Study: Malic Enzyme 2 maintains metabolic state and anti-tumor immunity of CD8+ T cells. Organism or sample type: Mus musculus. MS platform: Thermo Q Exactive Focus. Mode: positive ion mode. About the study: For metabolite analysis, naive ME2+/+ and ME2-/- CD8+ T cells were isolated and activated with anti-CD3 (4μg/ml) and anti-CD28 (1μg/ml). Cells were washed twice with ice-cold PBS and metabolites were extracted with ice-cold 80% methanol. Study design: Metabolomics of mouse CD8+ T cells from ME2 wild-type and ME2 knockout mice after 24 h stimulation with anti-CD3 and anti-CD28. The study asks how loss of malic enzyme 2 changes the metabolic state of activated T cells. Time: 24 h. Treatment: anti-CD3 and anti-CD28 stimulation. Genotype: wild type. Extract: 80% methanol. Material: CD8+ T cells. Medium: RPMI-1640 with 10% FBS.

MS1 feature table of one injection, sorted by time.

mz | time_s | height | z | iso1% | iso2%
85.028 | 714 | 1.4e6 | 1 | 4 | -
167.031 | 714 | 5.5e5 | - | - | -
144.927 | 714 | 3.8e5 | - | - | -
425.215 | 714 | 1.8e5 | - | - | -
301.021 | 714 | 1.5e5 | - | - | -
242.079 | 714 | 1.2e5 | - | - | -
612.182 | 714 | 1.2e5 | - | - | -
226.105 | 715 | 2.2e6 | 1 | 12 | -
145.050 | 715 | 8.3e5 | 1 | 6 | -
205.120 | 715 | 7.2e5 | 1 | 8 | -
289.049 | 715 | 4.2e5 | - | - | -
329.041 | 715 | 1.3e5 | - | - | -
203.040 | 715 | 1.1e5 | - | - | -
287.222 | 715 | 1.1e5 | - | - | -
85.028 | 716 | 1.4e6 | 1 | 4 | -
200.023 | 716 | 7.6e5 | - | - | -
141.113 | 716 | 6.4e5 | - | - | -
228.196 | 716 | 3.0e5 | - | - | -
352.321 | 716 | 1.4e5 | - | - | -
664.457 | 716 | 1.2e5 | - | - | -
204.115 | 717 | 4.7e5 | - | - | -
184.045 | 717 | 1.7e5 | - | - | -
262.201 | 718 | 1.7e5 | - | - | -
199.181 | 718 | 1.5e5 | - | - | -
285.043 | 718 | 1.2e5 | - | - | -
128.954 | 720 | 2.1e6 | - | - | -
221.042 | 720 | 1.8e5 | - | - | -
280.042 | 720 | 1.3e5 | - | - | -
308.055 | 720 | 4.3e5 | - | - | -
282.120 | 720 | 4.3e5 | - | - | -
325.081 | 720 | 3.1e5 | - | - | -
330.037 | 720 | 2.6e5 | - | - | -
202.960 | 720 | 2.3e5 | - | - | -
320.065 | 720 | 1.4e5 | - | - | -
207.072 | 720 | 1.2e5 | - | - | -
352.019 | 721 | 1.9e5 | - | - | -
374.001 | 721 | 1.1e5 | - | - | -
279.039 | 722 | 1.3e6 | - | - | -
171.149 | 722 | 9.4e5 | - | - | -
147.113 | 722 | 1.4e5 | - | - | -
